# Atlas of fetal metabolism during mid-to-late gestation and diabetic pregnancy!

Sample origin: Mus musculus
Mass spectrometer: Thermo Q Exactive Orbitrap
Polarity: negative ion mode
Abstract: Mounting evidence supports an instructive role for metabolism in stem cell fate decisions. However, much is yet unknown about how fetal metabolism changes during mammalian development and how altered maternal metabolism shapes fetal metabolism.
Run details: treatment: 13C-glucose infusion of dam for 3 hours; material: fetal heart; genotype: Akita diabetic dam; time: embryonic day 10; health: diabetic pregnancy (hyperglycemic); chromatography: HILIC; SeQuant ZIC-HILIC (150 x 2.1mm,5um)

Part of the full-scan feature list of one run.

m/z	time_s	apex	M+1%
310.1020	421	2.9e4	-
318.0112	421	2.5e4	-
292.0157	421	2.2e4	-
195.0227	424	9.7e4	-
189.0757	424	9.6e4	-
239.0766	424	8.5e4	-
215.0001	424	7.0e4	-
161.0079	424	5.8e4	-
262.9867	424	4.6e4	-
157.0244	424	3.6e4	-
201.0702	427	1.3e5	-
376.0656	427	1.2e5	-
350.0302	427	1.0e5	-
253.0090	427	9.5e4	-
377.0012	427	9.1e4	-
195.0594	427	8.8e4	-
195.1222	427	8.1e4	-
211.0005	427	7.9e4	-
215.1153	427	6.4e4	-
395.0116	427	6.1e4	-
177.0395	427	5.6e4	-
391.1088	427	5.4e4	-
184.9326	427	4.4e4	-
256.0491	427	4.1e4	-
298.0279	427	3.8e4	-
392.1127	427	2.6e4	-
299.0239	431	1.6e5	-
138.0183	431	1.5e5	-
179.0339	431	1.1e5	-
215.0428	431	1.0e5	-
215.0408	431	9.3e4	-
362.1021	431	8.1e4	-
375.1142	431	7.8e4	-
198.0601	431	7.4e4	-
214.9495	431	6.3e4	-
293.0099	431	5.4e4	-
205.0706	431	5.0e4	-
217.0636	431	4.0e4	-
216.9931	431	3.8e4	-
215.0758	431	2.5e4	-
